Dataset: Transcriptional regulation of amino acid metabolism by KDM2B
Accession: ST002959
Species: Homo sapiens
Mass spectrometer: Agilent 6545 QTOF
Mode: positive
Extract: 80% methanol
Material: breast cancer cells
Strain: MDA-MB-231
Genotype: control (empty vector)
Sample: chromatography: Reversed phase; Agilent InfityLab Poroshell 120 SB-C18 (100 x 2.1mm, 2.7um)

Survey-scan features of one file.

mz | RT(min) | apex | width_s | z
250.9495 | 1.03 | 4.9e5 | 3 | -
284.9372 | 1.03 | 4.6e5 | 3 | -
386.9238 | 1.04 | 1.5e6 | 3 | 1
282.9756 | 1.04 | 9.8e5 | 3 | -
334.9143 | 1.04 | 8.7e5 | 3 | -
402.9013 | 1.04 | 7.8e5 | 3 | -
170.9571 | 1.04 | 7.3e5 | 3 | -
454.9112 | 1.05 | 1.6e6 | 3 | -
590.8848 | 1.05 | 1.4e6 | 3 | 1
658.8716 | 1.05 | 1.3e6 | 3 | 1
522.8981 | 1.05 | 1.2e6 | 3 | 1
205.9565 | 1.05 | 1.2e6 | 3 | -
726.8617 | 1.05 | 1.1e6 | 3 | -
470.8886 | 1.05 | 6.9e5 | 3 | -
538.8766 | 1.05 | 6.5e5 | 3 | -
606.8630 | 1.05 | 5.6e5 | 3 | -
674.8508 | 1.05 | 4.8e5 | 3 | -
742.8367 | 1.05 | 4.6e5 | 3 | -
156.9776 | 1.05 | 2.5e5 | 3 | -
206.9538 | 1.06 | 1.7e6 | 3 | -
884.8289 | 1.06 | 1.7e6 | 3 | -
492.8835 | 1.06 | 1.6e6 | 3 | -
628.8565 | 1.06 | 1.4e6 | 2 | 1
631.8650 | 1.06 | 1.4e6 | 3 | -
560.8690 | 1.06 | 1.4e6 | 3 | -
600.2830 | 1.06 | 1.2e6 | 5 | 1
256.9613 | 1.06 | 1.2e6 | 2 | -
597.8730 | 1.06 | 1.2e6 | 3 | -
406.9478 | 1.06 | 8.8e5 | 3 | -
225.2045 | 1.06 | 7.8e5 | 5 | -
441.2966 | 1.06 | 4.4e5 | 5 | -
697.8458 | 1.06 | 3.2e5 | 3 | -
395.0384 | 1.06 | 2.7e5 | 3 | -
718.8346 | 1.07 | 1.7e6 | 2 | -
786.8223 | 1.07 | 1.5e6 | 2 | -
778.8336 | 1.07 | 1.2e6 | 2 | -
567.3883 | 1.07 | 8.9e5 | 2 | -
191.0762 | 1.07 | 5.8e5 | 4 | -
474.9360 | 1.07 | 5.7e5 | 3 | -
156.0764 | 1.07 | 5.2e5 | 4 | -
